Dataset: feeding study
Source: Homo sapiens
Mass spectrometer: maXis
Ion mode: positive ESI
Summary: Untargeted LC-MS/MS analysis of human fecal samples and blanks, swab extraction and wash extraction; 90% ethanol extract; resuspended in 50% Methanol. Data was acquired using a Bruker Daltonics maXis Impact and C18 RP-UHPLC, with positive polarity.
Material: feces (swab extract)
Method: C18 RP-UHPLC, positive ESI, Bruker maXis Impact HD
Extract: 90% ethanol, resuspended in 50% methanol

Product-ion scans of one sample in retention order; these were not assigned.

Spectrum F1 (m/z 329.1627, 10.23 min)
(95.0868,298)
(97.0675,369)
(109.0664,366)
(109.1027,355)
(111.0827,216)
(121.1037,269)
(123.0445,262)
(123.0829,999)
(137.0990,207)
(159.1185,197)
(169.0880,384)
(179.1109,197)
(183.0637,305)
(255.1234,335)

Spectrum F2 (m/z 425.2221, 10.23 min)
(109.1027,523)
(121.1034,276)
(123.0428,536)
(123.0823,999)
(124.0881,702)
(137.0977,289)
(165.0937,540)
(177.0926,288)
(179.0713,316)
(179.1093,270)
(181.0870,509)
(209.0819,280)
(237.1131,689)
(423.2418,295)

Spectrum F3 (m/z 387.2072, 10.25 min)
(97.0658,999)
(109.0665,979)
(109.1029,319)
(119.0872,339)
(121.1034,338)
(123.0441,416)
(123.0819,816)
(124.0878,266)
(137.0972,308)
(165.0939,296)
(181.0854,312)
(183.0656,497)
(255.1253,887)
(385.3546,429)

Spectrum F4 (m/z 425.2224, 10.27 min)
(95.0871,345)
(109.1035,396)
(121.1040,339)
(123.0445,365)
(123.0821,959)
(124.0886,999)
(135.1192,319)
(137.0973,616)
(165.0933,799)
(179.0728,411)
(181.0876,331)
(223.0967,365)
(237.1135,583)
(295.1578,337)

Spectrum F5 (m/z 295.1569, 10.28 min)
(97.0664,198)
(109.0672,254)
(109.1023,368)
(111.0457,307)
(111.0828,230)
(119.0869,262)
(121.1028,295)
(123.0823,980)
(133.1030,244)
(137.0984,373)
(139.0794,240)
(179.0708,770)
(195.1022,219)
(237.1131,999)

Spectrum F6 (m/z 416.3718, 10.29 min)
(97.0660,56)
(109.0660,42)
(111.0461,46)
(113.0620,51)
(123.0828,129)
(124.0862,56)
(150.0695,204)
(151.0779,999)
(152.0823,197)
(164.0853,54)
(177.0930,98)
(191.1101,251)
(205.1258,51)
(416.3721,313)

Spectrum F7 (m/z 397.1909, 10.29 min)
(95.0856,273)
(97.0664,376)
(109.0651,238)
(109.1029,437)
(121.1034,355)
(123.0430,274)
(123.0818,999)
(124.0870,321)
(137.0982,333)
(139.0781,226)
(169.0882,232)
(179.1100,320)
(223.0977,235)
(237.1154,226)

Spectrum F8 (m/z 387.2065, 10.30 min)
(95.0888,250)
(97.0668,902)
(99.0452,430)
(109.0665,789)
(109.1022,291)
(121.1027,295)
(123.0443,416)
(123.0827,940)
(137.0985,290)
(139.0769,422)
(179.1096,260)
(183.0649,530)
(255.1251,999)
(387.2098,383)

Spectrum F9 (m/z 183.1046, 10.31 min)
(77.0400,56)
(79.0558,53)
(85.0309,52)
(91.0554,85)
(93.0710,114)
(95.0514,57)
(95.0871,82)
(97.0661,64)
(105.0719,129)
(108.0596,81)
(119.0876,99)
(123.0822,999)
(124.0865,81)
(125.0625,45)

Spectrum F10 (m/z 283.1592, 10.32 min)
(93.0724,204)
(95.0880,341)
(97.0660,207)
(105.0716,271)
(111.0459,210)
(119.0871,230)
(121.1031,308)
(123.0821,999)
(133.1028,246)
(137.0975,666)
(139.0772,183)
(151.0774,187)
(159.1186,239)
(163.1154,172)

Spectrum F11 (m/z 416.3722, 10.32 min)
(97.0667,110)
(99.0449,109)
(109.0666,158)
(111.0814,97)
(119.0883,169)
(123.0819,195)
(137.0984,142)
(150.0709,124)
(151.0778,999)
(152.0829,215)
(169.0894,117)
(191.1095,228)
(209.0842,86)
(416.3725,258)

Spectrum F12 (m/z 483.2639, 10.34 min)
(97.0664,259)
(109.1024,383)
(123.0440,561)
(123.0822,876)
(124.0883,999)
(137.0601,298)
(137.0965,298)
(181.0872,443)
(195.1019,325)
(209.0810,272)
(235.1352,313)
(237.1141,813)
(481.2696,289)
(483.2648,338)
